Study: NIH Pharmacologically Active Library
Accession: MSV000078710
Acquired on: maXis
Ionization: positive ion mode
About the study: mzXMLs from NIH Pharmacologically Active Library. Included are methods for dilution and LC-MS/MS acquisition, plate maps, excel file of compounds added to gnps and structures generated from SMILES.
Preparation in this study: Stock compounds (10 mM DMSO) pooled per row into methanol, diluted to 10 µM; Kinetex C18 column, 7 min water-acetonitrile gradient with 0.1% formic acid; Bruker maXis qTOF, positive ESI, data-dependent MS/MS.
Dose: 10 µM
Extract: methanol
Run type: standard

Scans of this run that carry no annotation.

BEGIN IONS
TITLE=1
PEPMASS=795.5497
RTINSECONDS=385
795.5394 100
451.2874 23
537.3885 22
385.1624 16
374.2037 13
282.1344 13
264.9578 13
121.1058 12
278.2808 12
148.9616 12
279.1186 11
649.2143 11
221.0238 11
320.8574 11
710.4404 11
793.6182 11
132.9904 10
588.2671 10
599.3841 10
528.1311 10
234.9913 10
282.0591 10
451.7867 10
535.8942 10
538.4006 10
577.3125 10
733.3746 10
329.1061 10
450.7839 10
534.8858 10
714.2440 10
348.9487 9
361.1254 9
506.1487 9
731.3990 9
216.9856 9
END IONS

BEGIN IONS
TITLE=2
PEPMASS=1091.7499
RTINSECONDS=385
577.3317 100
579.3293 78
578.3342 49
240.9573 44
411.1433 32
580.3401 31
410.1523 25
405.2143 20
778.1738 17
537.3825 16
242.9542 15
797.2445 14
401.7401 14
515.6726 14
409.1530 14
832.8818 13
538.3965 13
576.1940 13
765.3404 13
169.9387 12
343.9511 11
412.1389 11
467.8637 11
728.5654 11
887.6920 11
474.7556 11
387.2052 10
222.9484 10
241.9624 10
453.7094 10
131.9687 10
196.9395 10
306.8980 10
333.1590 10
578.9923 10
263.0014 9
END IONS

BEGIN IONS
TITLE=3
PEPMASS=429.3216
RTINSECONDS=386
255.9670 100
202.0811 98
282.1458 98
288.1552 93
303.1817 84
121.0816 82
115.0397 80
261.1195 80
414.2545 80
311.2787 73
325.1496 73
303.2753 67
386.1833 67
158.9673 62
351.8358 62
369.1231 62
227.9238 53
288.1788 44
387.3184 42
251.1781 40
211.1006 36
END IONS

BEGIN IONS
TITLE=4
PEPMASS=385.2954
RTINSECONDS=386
216.9796 100
183.0569 64
250.0753 62
226.9483 61
325.3112 57
189.0401 56
212.9554 52
145.0138 50
201.0141 50
186.1288 49
282.1826 43
336.9805 43
162.9747 42
170.0942 39
332.9407 39
341.3461 38
208.2359 37
280.9636 27
139.9818 26
383.2749 20
234.9880 13
308.9129 11
END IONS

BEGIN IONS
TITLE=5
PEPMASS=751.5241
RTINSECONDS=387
751.5189 100
168.8531 7
60.9137 6
290.1011 6
368.3625 6
375.2244 6
352.0897 6
371.1679 6
709.4057 6
162.9341 6
505.7766 6
586.6944 5
748.0497 5
731.4794 5
334.9193 5
539.3688 5
353.0838 5
158.9572 5
372.1925 5
504.4570 5
538.3661 5
574.3699 5
579.7296 4
715.2916 4
749.7056 4
273.9090 4
579.3271 4
610.0140 4
645.0215 4
690.4601 4
331.1527 4
340.9196 4
569.2773 4
587.3454 4
625.7665 4
710.4080 4
END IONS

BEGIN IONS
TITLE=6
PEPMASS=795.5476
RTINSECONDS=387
795.5464 100
534.9542 30
451.8002 29
129.9869 28
178.9546 24
535.8788 23
371.1526 22
643.4402 21
388.9065 21
534.8858 21
392.1672 20
534.3826 20
218.9807 19
563.1960 19
357.6500 19
366.2119 19
450.3238 18
385.1752 17
386.1776 17
535.3685 17
216.9796 17
567.7491 17
277.1660 16
368.1945 16
439.1088 16
538.3754 16
542.3775 16
217.9834 14
403.1812 14
533.0592 14
683.2200 14
333.9075 14
384.1716 14
437.1091 14
281.0169 13
537.3870 13
END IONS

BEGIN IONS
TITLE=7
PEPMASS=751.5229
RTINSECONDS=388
751.5145 100
709.3848 13
125.0045 10
731.3708 10
711.3860 9
216.9851 9
288.9087 9
144.9753 8
241.1480 8
449.1456 8
309.2064 8
315.0117 8
197.8815 8
221.0263 8
494.4129 8
675.9034 8
254.9011 7
300.8948 7
367.9114 7
403.1846 7
599.3849 7
343.3785 7
425.8222 7
537.4191 7
170.9309 7
198.0747 7
273.1975 7
715.4344 7
725.5262 7
148.9322 7
690.2866 7
682.3506 6
226.9517 6
482.8814 6
663.3878 6
469.1249 6
END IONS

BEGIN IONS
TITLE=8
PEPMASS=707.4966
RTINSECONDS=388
707.4866 100
398.0814 6
385.1587 5
430.4636 4
178.0821 4
525.2690 4
547.5203 4
386.7697 4
451.7646 4
246.9624 4
255.9292 4
237.8952 4
403.1766 4
453.8017 4
482.2780 3
705.5455 3
309.1959 3
433.2472 3
538.3988 3
533.3389 3
583.0162 3
661.4462 3
162.9288 3
503.0403 3
538.0515 3
582.3387 3
701.0009 3
704.3511 3
456.2855 3
495.2762 3
589.4448 3
639.4017 3
225.0450 3
526.3065 3
539.3958 3
569.7990 3
END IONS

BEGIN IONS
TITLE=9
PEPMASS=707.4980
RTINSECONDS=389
707.4878 100
537.3933 8
705.3084 6
394.0693 5
538.3990 5
555.0400 4
221.8974 4
442.1838 4
542.3636 4
322.9283 4
358.1884 4
610.2992 4
607.1613 4
671.4562 4
403.1811 3
444.7406 3
273.9353 3
329.7597 3
380.9482 3
386.1676 3
522.0783 3
653.5620 3
681.0315 3
255.9161 3
269.0979 3
535.7278 3
385.1771 3
620.3909 3
705.6203 3
191.0238 3
511.6664 3
697.8802 3
699.4269 3
234.9850 3
339.1506 3
512.4996 2
END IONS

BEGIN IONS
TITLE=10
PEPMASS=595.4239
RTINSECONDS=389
309.2021 100
403.1821 31
100.1050 22
121.0969 22
249.0314 22
91.8625 19
390.2958 18
311.2050 18
385.1701 18
537.3900 18
335.0905 17
230.8932 17
467.5533 17
519.3260 16
56.0635 16
234.9850 15
369.1843 15
87.0122 14
188.1217 14
236.9876 14
222.1435 14
197.0762 13
287.8005 13
538.3892 13
194.9167 13
311.1523 13
406.4328 12
240.9629 12
539.3595 12
268.2138 12
291.0511 12
310.2028 11
447.3089 10
593.3856 9
331.1490 9
384.8624 8
END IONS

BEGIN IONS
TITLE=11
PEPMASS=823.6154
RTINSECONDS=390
537.3909 100
538.3947 28
312.0833 12
313.1426 10
184.9900 9
225.1498 9
332.9334 9
385.1201 9
309.2103 8
539.4499 8
466.1428 8
609.3063 8
314.0998 8
415.8358 8
599.3787 8
616.3670 7
203.0130 7
492.3091 7
557.0626 7
404.1809 7
311.1277 7
218.9925 6
305.1776 6
372.7840 6
695.4689 6
289.7216 6
539.6368 6
308.1647 6
368.9090 6
540.3696 6
780.2732 6
297.9471 6
360.2897 6
423.2883 6
507.0666 6
540.4047 6
END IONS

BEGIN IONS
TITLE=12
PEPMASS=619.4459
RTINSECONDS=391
240.9585 100
409.1452 84
538.4026 61
423.1570 45
577.3315 42
438.2422 41
404.1817 37
365.1414 35
578.3833 35
199.0957 34
331.1416 34
243.1675 33
371.9081 33
238.9863 32
296.3001 32
46.9968 29
222.7697 29
141.9691 29
146.9616 29
216.9883 29
616.5000 29
240.1015 28
269.8753 28
294.8766 28
387.2515 28
578.3147 28
160.0103 27
410.1490 27
184.9358 26
252.9950 26
468.7674 26
249.0281 25
403.1729 25
539.4022 25
241.9555 25
264.9282 25
END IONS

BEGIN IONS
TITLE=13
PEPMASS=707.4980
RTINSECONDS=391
707.4902 100
537.3970 50
233.0119 46
500.5349 43
267.0381 43
304.9272 42
673.4480 38
431.1578 38
137.0793 37
184.8871 37
219.9861 35
541.2976 34
324.0879 33
214.9203 31
538.3981 29
607.3914 29
402.1704 27
670.3989 27
538.3611 25
551.2293 25
209.0148 24
561.1192 24
573.3586 24
583.4058 24
400.7666 23
157.9524 21
501.1407 21
272.1558 20
270.9685 19
385.1733 18
580.5249 18
316.7558 17
185.8762 16
466.1167 15
669.2965 15
495.7949 13
END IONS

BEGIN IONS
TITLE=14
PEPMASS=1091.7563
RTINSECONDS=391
577.3310 100
579.3288 44
578.3320 37
580.3245 31
411.1457 30
409.1418 20
240.9603 19
242.9477 15
410.1551 11
537.4029 11
579.1805 10
458.8274 9
515.5678 9
346.6616 9
437.6832 9
581.3389 9
332.4105 9
198.9666 9
577.7708 8
241.9591 8
617.8647 8
662.7474 8
559.0231 8
230.0047 8
409.0928 8
448.2309 8
412.1226 8
942.6270 8
298.8236 7
395.2077 7
490.2750 7
491.9555 7
602.3494 7
281.2971 7
327.0471 7
226.9541 7
END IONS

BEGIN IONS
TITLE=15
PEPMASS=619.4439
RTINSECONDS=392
619.4352 100
240.9565 15
242.9572 9
409.1511 6
437.2365 5
412.1441 4
222.9883 4
577.3248 4
438.2419 3
410.1363 3
216.9852 3
234.9888 3
162.9351 3
579.3421 3
430.1787 3
614.1151 3
393.9187 3
447.5483 3
320.8567 2
170.9517 2
188.9578 2
561.9349 2
577.5313 2
138.1720 2
172.9745 2
386.1853 2
192.9402 2
261.0487 2
331.1063 2
595.2772 2
292.2881 2
85.8685 2
238.9739 2
410.2290 2
577.3423 2
121.0639 2
END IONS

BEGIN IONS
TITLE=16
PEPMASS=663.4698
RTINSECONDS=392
663.4616 100
405.2174 17
607.3951 16
134.0873 14
495.2541 14
212.8622 13
383.1536 13
527.5173 13
112.1230 13
234.9908 13
388.8196 13
406.1836 13
638.2799 12
205.9300 12
389.1769 12
599.3585 12
224.9316 11
327.0542 11
483.8529 11
354.0153 11
385.1783 11
441.2003 11
204.9971 11
537.3915 11
570.6213 11
250.8089 10
440.1766 10
471.1706 10
594.1075 9
462.9206 9
608.3922 9
403.1830 9
551.3278 9
331.1270 9
496.2690 8
260.8523 8
END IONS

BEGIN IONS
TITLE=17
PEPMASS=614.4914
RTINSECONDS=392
240.9581 100
133.0826 96
385.1674 64
171.1131 43
409.1278 42
451.7139 42
577.3240 40
247.1971 39
144.9609 38
297.1674 38
177.1173 37
216.9764 37
267.0641 37
597.9510 36
568.6167 35
196.9447 34
329.1086 34
160.9229 33
162.9339 33
437.2398 33
542.3722 33
146.9929 33
348.1453 33
283.1661 32
134.9391 31
259.1257 31
126.9525 30
261.7918 30
329.1196 30
239.1493 29
311.2748 29
164.1786 28
247.0281 28
261.1320 27
221.0145 26
403.1987 26
END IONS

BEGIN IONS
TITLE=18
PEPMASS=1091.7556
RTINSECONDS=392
577.3336 100
579.3276 65
578.3367 37
409.1478 35
242.9592 33
580.3387 29
411.1517 18
579.4160 16
240.9531 14
412.1404 13
578.4022 12
172.1718 11
234.1494 10
615.3488 10
457.3405 10
561.4208 10
169.8708 9
515.8749 9
527.3710 9
537.3830 9
383.9722 9
519.1803 9
594.8985 9
222.0632 9
398.1291 9
576.9575 9
388.8942 8
590.3343 8
238.9001 8
264.9864 8
573.3632 8
316.7911 8
332.9875 8
413.1609 8
414.1487 8
437.9413 8
END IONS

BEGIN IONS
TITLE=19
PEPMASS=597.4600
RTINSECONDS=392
216.9833 100
385.1721 68
537.3778 43
234.9866 37
135.0963 36
177.1140 35
235.9895 31
253.0043 31
403.1765 30
438.2870 30
387.1781 30
383.6914 29
386.1750 28
538.3782 28
174.1177 26
446.2608 25
144.9609 24
255.2285 23
124.0184 23
183.0405 22
309.1924 22
555.3301 21
496.2468 19
595.3655 19
387.2396 11
404.4445 8
404.2805 5
END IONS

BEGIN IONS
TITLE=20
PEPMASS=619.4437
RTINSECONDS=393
619.4385 100
242.9522 33
577.3406 23
240.9573 22
216.9786 20
386.1721 16
168.9413 16
579.3333 16
316.8805 15
363.7211 14
136.8652 13
364.2148 13
411.1295 13
171.8355 13
582.8495 12
212.0099 12
222.9425 12
382.1773 12
150.9359 11
190.2162 11
233.9917 11
236.9849 11
578.3127 11
616.3382 11
318.8641 10
234.9822 10
409.1491 10
453.1290 10
350.1396 10
433.9280 10
188.0538 10
199.0035 10
385.1651 10
403.1777 10
196.9408 9
465.1813 9
END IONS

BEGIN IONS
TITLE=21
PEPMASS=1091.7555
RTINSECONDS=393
577.3311 100
579.3289 34
240.9547 32
578.3375 25
409.1460 21
411.1433 19
410.1555 17
580.3370 14
413.1313 11
576.6960 9
537.3950 9
241.9653 8
347.1924 8
593.3669 7
613.3129 7
133.8595 7
143.0136 7
198.9417 7
482.7383 7
538.3992 7
519.2587 7
580.4974 7
409.2631 7
330.6716 6
769.7190 6
508.9290 6
581.3465 6
429.1484 6
508.4756 6
240.8891 6
472.2655 6
495.7738 6
509.3826 6
723.8243 6
108.0740 6
306.2569 6
END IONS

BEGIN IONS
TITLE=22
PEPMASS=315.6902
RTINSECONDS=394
234.9881 100
144.9630 88
253.0050 48
126.9492 42
118.0069 30
77.9347 29
198.9923 27
101.9537 26
134.9464 26
201.0471 26
217.0531 23
110.9839 22
174.9174 21
180.9850 21
104.8498 20
143.0601 20
146.9619 20
162.9690 20
168.0809 20
225.1411 20
216.9827 19
236.0819 18
235.9963 18
97.9345 17
204.8922 17
218.9781 17
107.1325 16
214.1453 16
269.1831 16
219.2668 15
128.9815 15
313.2311 15
52.9241 14
148.9204 14
51.9713 11
190.9443 8
END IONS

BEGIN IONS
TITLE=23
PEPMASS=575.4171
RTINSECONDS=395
575.4137 100
240.9493 19
411.1576 18
211.0054 14
120.9306 12
400.8270 12
224.9500 11
155.0668 11
550.0206 10
572.6211 10
498.8272 10
128.9859 9
217.1557 9
241.9683 9
573.6932 9
143.0148 9
352.8784 9
298.9686 8
529.3210 8
183.0005 8
253.1379 8
264.1032 8
385.1730 8
170.9364 7
292.8810 7
387.8634 7
504.0910 7
573.3787 7
457.7885 7
202.9934 6
332.1824 6
393.2364 6
394.2079 6
557.9093 6
501.4579 6
495.2596 6
END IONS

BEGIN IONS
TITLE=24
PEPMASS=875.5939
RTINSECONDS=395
361.1744 100
537.3932 93
538.4044 55
362.1790 35
189.1257 33
539.3926 29
821.8611 19
184.1142 18
361.2351 17
361.2729 14
305.1779 14
387.1738 13
364.1856 13
211.1064 13
227.9601 12
342.9847 12
386.1786 12
537.2773 12
363.1868 12
88.8976 12
291.9553 12
184.0169 11
360.2674 11
504.2027 11
538.6668 11
651.6610 11
190.1557 10
408.4661 10
458.8410 10
212.1025 10
160.0735 9
363.2353 9
552.3523 9
540.4190 9
597.9572 9
599.3451 9
END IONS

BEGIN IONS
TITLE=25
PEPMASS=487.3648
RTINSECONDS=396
275.2051 100
458.3846 90
401.1616 76
219.0633 72
284.0480 69
440.3694 67
458.6531 64
473.4552 64
376.9460 60
449.2897 60
350.0722 58
452.5525 57
305.1505 55
155.0494 54
289.0547 54
294.1664 54
340.1668 54
474.2611 52
325.1748 49
385.1675 49
101.0372 48
479.0323 48
280.8802 46
326.2021 45
485.2644 45
264.8152 43
146.0247 42
471.1627 42
429.9523 40
485.7029 40
429.9111 37
445.7234 37
END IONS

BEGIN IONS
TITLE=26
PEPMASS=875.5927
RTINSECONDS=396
537.3926 100
361.1742 76
538.3980 24
539.3912 17
362.1705 16
189.1294 16
537.0417 13
472.2477 12
537.7153 12
341.9532 11
380.1951 11
534.2732 11
623.5679 11
799.5048 11
359.2328 10
360.2823 10
468.2768 10
609.3066 10
216.9855 10
403.2173 10
199.1269 10
292.8332 10
363.2388 10
212.1285 9
358.1472 9
175.8424 9
288.9295 9
363.1895 9
365.1294 9
462.5189 9
489.5531 9
495.7866 9
536.8526 9
163.0332 9
226.9393 9
270.9164 9
END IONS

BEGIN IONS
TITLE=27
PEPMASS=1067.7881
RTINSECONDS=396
553.3735 100
554.3684 76
537.3880 70
313.1749 48
556.3774 45
178.0319 39
554.3989 36
539.4009 32
555.3771 31
264.2001 26
538.4072 26
430.8442 24
537.4431 24
263.1928 22
416.9651 22
554.2480 22
493.8606 21
315.1747 21
495.4586 20
496.7487 20
551.3999 20
552.4175 20
1041.5035 20
551.3000 19
401.2334 19
554.2059 19
228.8955 18
331.7036 18
433.7949 18
480.9422 18
500.8427 18
266.1415 17
143.0147 17
353.0316 17
552.3473 17
711.8784 17
END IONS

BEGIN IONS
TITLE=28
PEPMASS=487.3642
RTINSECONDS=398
487.3591 100
342.8409 7
345.3589 6
126.1266 6
341.1368 6
94.8839 6
305.1536 5
413.2832 5
362.7953 5
419.1914 5
183.1216 5
269.7940 4
291.1159 4
232.9272 4
405.1582 4
383.7351 4
289.7930 4
310.1212 4
346.1324 4
300.1192 4
277.0939 4
323.1360 4
310.1633 3
454.2098 3
281.9355 3
402.3427 3
203.7881 3
407.2642 3
482.2965 3
172.0285 2
END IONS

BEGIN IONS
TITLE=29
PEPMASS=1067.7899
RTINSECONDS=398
553.3701 100
313.1722 57
554.3804 47
537.3813 29
545.9205 26
263.1951 24
616.8519 24
491.2856 22
788.6190 22
401.1778 21
555.2861 21
617.3216 21
555.2469 21
378.8072 20
225.1530 19
314.1686 19
379.8849 19
533.9193 19
557.5662 19
487.3846 18
887.8817 18
182.9870 18
265.9566 18
316.1898 17
431.2701 16
485.6681 16
187.8026 16
315.1749 16
495.0027 16
685.2979 16
758.4347 16
550.1279 15
504.7525 15
553.5270 15
534.7336 14
552.9184 14
END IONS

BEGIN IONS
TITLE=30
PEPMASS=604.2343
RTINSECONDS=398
167.0250 100
472.1857 50
168.0283 17
537.3937 12
473.1830 11
474.1771 10
169.0245 7
197.9880 5
299.0628 4
125.0064 4
198.9998 4
170.0245 4
285.9908 4
216.9739 4
231.9770 3
156.0896 3
END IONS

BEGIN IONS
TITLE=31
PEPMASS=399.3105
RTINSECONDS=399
351.7652 100
309.1791 96
93.0645 94
119.0882 92
251.9297 92
342.3437 92
202.0898 87
216.1040 87
175.0201 85
187.1051 79
397.2885 79
98.9891 77
152.8368 77
90.9758 75
130.0596 73
133.1696 73
385.1752 73
396.3607 67
397.6575 67
253.8192 65
241.1980 62
311.3563 60
244.0440 56
288.3481 40
358.2868 40
280.2704 27
367.8092 21
END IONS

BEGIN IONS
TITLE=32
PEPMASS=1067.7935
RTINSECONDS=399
553.3771 100
551.4124 45
313.6785 43
554.3821 43
313.1754 40
555.2778 36
555.3779 30
537.3965 29
587.3508 29
339.0853 28
467.6744 28
538.3973 27
554.5203 26
444.3843 25
236.9419 23
288.9364 23
467.9240 23
263.8769 23
649.2601 22
601.3642 22
537.0513 21
538.3528 21
554.4734 21
161.0218 21
385.1674 21
551.3518 21
143.0147 20
556.3591 20
314.1751 19
440.1818 19
532.8806 19
552.3898 19
552.4272 19
574.8047 19
615.2169 19
299.1924 18
END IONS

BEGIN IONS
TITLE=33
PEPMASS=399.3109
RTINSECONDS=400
399.3087 100
176.0169 10
381.2324 10
307.3795 10
217.1060 10
338.9185 8
258.9246 7
371.1570 7
176.9529 7
200.9653 7
298.1808 6
386.1956 6
268.9709 6
397.0070 6
228.0323 6
194.9531 6
158.9399 5
360.9403 5
147.1140 5
265.7783 5
334.1735 3
179.0933 3
396.8484 3
224.2581 3
262.8563 2
END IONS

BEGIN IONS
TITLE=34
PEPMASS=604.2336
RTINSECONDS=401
537.3907 100
167.0250 97
538.3917 39
473.2140 39
197.9930 35
587.3125 34
157.1059 32
267.1656 32
472.1809 32
588.2728 32
166.9680 30
189.1636 30
285.9792 30
134.0496 30
168.0353 28
219.0134 27
236.9941 27
299.0652 26
386.1643 26
139.1003 26
601.4279 26
252.9924 25
558.3751 25
220.9825 24
321.0359 24
474.1710 22
469.3030 21
249.9529 21
202.9680 19
233.9674 19
403.1737 19
116.9326 19
544.9633 19
341.7769 14
537.5729 14
449.3029 12
END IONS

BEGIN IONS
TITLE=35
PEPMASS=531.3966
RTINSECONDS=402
143.0165 100
385.1663 65
105.0015 38
115.0211 33
216.9858 33
234.9916 27
403.1850 22
218.9811 20
315.0939 17
133.8273 16
127.9573 16
173.0901 16
243.1520 16
224.9650 15
144.0139 15
387.1624 14
301.1720 13
332.1537 13
144.9565 13
161.0295 13
198.9745 13
344.2320 13
529.3488 13
201.0867 12
386.1687 12
466.7411 12
145.9671 12
149.0468 12
235.9780 12
405.1985 11
416.8275 11
528.4243 10
404.1776 10
340.1599 10
289.0009 9
291.2553 9
END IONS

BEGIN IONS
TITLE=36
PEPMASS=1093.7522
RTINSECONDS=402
577.3317 100
579.3278 54
578.3334 33
409.1424 24
240.9595 22
242.9575 16
581.3167 14
411.1449 14
582.3276 13
224.9442 12
580.3365 10
442.2766 8
97.0521 7
157.1633 7
583.4247 7
409.7949 7
410.1899 6
531.9669 6
392.1284 6
404.1975 6
196.9424 6
338.3452 6
222.9396 6
232.9274 6
235.0921 6
378.4164 6
435.4843 6
529.8573 6
377.3330 6
406.2128 6
580.0276 6
257.9935 5
419.3058 5
619.3764 5
194.9476 5
356.9019 5
END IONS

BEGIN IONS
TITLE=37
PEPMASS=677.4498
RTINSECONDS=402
677.4438 100
538.3876 36
385.1794 34
537.3927 34
185.0093 29
308.9763 28
370.2067 27
144.0235 26
539.4028 25
141.0981 25
282.1061 25
355.2944 23
469.7688 23
331.1025 23
199.0372 22
219.0023 22
645.4472 21
252.9635 20
334.1845 20
599.3602 20
647.7399 20
155.1785 19
345.2298 19
221.0077 19
336.8312 18
216.9790 17
220.0072 17
408.1929 17
133.0847 17
213.9328 17
587.4139 17
617.3556 17
476.2881 16
525.4910 16
544.6288 16
202.9879 15
END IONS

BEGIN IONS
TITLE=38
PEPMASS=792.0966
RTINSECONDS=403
534.3882 100
216.9839 61
366.2000 52
451.7955 52
451.2859 51
450.2905 48
234.9938 47
535.3898 47
537.3851 44
535.8783 40
450.7866 40
366.6995 37
731.3694 37
283.1099 35
404.1882 35
534.8878 35
385.1648 34
278.2821 34
253.0055 32
228.9289 29
198.0108 29
265.9633 29
221.0062 28
164.1561 27
628.3942 27
209.1189 27
340.9973 27
403.1718 27
788.6140 27
538.3953 26
225.1532 25
403.2093 25
180.9734 25
367.1951 25
526.6414 25
619.3166 25
END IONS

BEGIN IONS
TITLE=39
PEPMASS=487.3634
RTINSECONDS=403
487.3612 100
347.9832 11
230.9573 10
485.3093 10
120.0765 9
366.1473 9
357.6961 9
216.9830 9
484.3276 9
478.4584 9
136.9283 8
199.8863 8
320.8094 7
330.3065 7
330.1908 7
401.1585 5
485.5461 4
336.0320 4
483.9422 4
48.9642 3
END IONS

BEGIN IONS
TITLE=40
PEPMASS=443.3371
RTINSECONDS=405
443.3326 100
198.9729 12
217.1238 11
234.9894 10
429.3057 10
261.1717 9
172.9935 9
135.1154 8
139.0958 8
147.1166 8
107.0894 8
216.9801 8
321.1932 8
379.2574 8
122.9198 7
260.2814 7
116.9327 7
387.1745 7
303.0266 7
385.4728 7
134.9350 6
403.1822 6
202.9597 6
367.0582 6
377.8478 6
192.7862 6
258.1984 5
219.0019 5
438.1263 5
185.9989 5
355.1823 4
352.1765 4
213.0083 4
259.2293 2
END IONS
